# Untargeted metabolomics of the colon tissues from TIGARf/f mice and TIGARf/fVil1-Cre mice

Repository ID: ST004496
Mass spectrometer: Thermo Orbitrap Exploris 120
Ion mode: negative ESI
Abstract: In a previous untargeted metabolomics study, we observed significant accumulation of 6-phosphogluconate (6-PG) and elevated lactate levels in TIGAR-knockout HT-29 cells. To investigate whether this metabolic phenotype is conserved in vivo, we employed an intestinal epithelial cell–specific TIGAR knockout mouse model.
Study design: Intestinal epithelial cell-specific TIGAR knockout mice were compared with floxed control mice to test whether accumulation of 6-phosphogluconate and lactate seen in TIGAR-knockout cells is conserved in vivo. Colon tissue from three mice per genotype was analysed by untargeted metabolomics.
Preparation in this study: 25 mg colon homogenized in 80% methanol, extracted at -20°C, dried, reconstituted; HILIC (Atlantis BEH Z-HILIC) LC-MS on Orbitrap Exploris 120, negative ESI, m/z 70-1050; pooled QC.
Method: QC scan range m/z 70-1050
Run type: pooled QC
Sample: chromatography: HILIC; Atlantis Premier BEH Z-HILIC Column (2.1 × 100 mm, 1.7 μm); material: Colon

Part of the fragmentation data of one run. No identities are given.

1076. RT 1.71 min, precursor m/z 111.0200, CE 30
{"mass_to_charge": [71.2721,77.7622,111.0201], "I": [7,7,100]}

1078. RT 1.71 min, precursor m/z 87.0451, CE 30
{"mass_to_charge": [78.7797,84.1317,87.0454], "I": [48,47,100]}

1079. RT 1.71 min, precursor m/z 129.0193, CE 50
{"mass_to_charge": [57.0348,83.5795,100.5647], "I": [98,99,100]}

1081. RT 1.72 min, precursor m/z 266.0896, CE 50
{"mass_to_charge": [134.0476,201.0713,202.0788,203.0871], "I": [14,33,100,96]}

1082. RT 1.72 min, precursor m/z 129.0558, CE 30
{"mass_to_charge": [50.5298,53.6442,68.2112,74.4384,85.0295,109.1881,111.0452,129.0560], "I": [12,11,12,14,16,13,19,100]}

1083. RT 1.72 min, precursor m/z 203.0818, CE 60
{"mass_to_charge": [59.0139,74.1033,201.0719], "I": [100,4,29]}

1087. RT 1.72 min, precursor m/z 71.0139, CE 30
{"mass_to_charge": [70.2659,71.0137], "I": [20,100]}

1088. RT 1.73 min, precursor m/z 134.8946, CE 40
{"mass_to_charge": [66.0098,69.0783,92.0253,93.0206,108.0315,108.0398,134.8947], "I": [51,3,15,30,26,5,100]}

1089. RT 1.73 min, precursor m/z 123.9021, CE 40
{"mass_to_charge": [62.9411,79.9574,123.9021], "I": [7,15,100]}

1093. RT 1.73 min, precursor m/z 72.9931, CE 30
{"mass_to_charge": [59.6549,72.9932], "I": [25,100]}

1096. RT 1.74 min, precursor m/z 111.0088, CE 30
{"mass_to_charge": [63.8153,68.7269,75.4808,95.1261], "I": [93,88,100,89]}

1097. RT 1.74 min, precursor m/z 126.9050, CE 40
{"mass_to_charge": [59.0140,70.3379,77.3785,126.9051], "I": [3,1,1,100]}

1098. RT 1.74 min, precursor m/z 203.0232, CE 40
{"mass_to_charge": [59.0139,201.0718,203.0245], "I": [100,22,11]}

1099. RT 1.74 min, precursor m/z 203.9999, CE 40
{"mass_to_charge": [54.9334,59.0139,60.0171,61.9884,201.0716,202.0788], "I": [5,9,5,71,29,100]}

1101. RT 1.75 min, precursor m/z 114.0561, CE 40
{"mass_to_charge": [60.6185,114.0562], "I": [9,100]}

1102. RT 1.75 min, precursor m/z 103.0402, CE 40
{"mass_to_charge": [53.3250,59.0138,76.0067,85.7882], "I": [51,92,100,53]}

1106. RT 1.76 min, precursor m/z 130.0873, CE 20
{"mass_to_charge": [56.5450,56.8010,61.9885,88.2784,100.2350,130.0875], "I": [5,5,18,5,5,100]}

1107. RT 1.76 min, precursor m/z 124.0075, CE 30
{"mass_to_charge": [123.9022,124.0071,124.0407,124.0517], "I": [100,32,7,11]}

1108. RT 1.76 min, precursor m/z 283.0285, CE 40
{"mass_to_charge": [59.0138,62.0194,201.0254,201.0712,202.0788,203.0871], "I": [36,5,30,35,100,90]}

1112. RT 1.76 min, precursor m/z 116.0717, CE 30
{"mass_to_charge": [115.9212,116.0257,116.0350,116.0718], "I": [23,61,18,100]}

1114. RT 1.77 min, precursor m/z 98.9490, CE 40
{"mass_to_charge": [59.0138,64.9153,70.8930,71.0135,98.9491], "I": [6,3,3,3,100]}

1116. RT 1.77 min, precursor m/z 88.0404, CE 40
{"mass_to_charge": [55.7236,60.6311,88.0404], "I": [3,3,100]}

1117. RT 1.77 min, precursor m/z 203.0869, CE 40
{"mass_to_charge": [57.0083,59.0139,159.0332,168.8005,201.0713,203.0869], "I": [3,100,7,4,23,75]}

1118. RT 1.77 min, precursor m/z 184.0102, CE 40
{"mass_to_charge": [86.2717,158.4617], "I": [99,100]}

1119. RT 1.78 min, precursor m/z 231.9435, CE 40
{"mass_to_charge": [61.9884,104.8716,146.9662,201.0709,202.0788,203.0872], "I": [26,4,8,33,100,90]}

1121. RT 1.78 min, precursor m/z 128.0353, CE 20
{"mass_to_charge": [73.9841,128.0355], "I": [3,100]}

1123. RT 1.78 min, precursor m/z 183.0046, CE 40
{"mass_to_charge": [53.9322,123.0092,137.0120,183.0047], "I": [21,27,26,100]}

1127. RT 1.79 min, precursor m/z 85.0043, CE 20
{"mass_to_charge": [50.9783,52.4724,76.5613,81.7470], "I": [79,93,100,70]}

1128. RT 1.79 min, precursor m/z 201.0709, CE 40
{"mass_to_charge": [59.0139,157.0356,159.0152,201.0722], "I": [100,4,2,5]}

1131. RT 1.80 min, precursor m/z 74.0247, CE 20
{"mass_to_charge": [72.5615,74.0038,74.0248], "I": [3,5,100]}
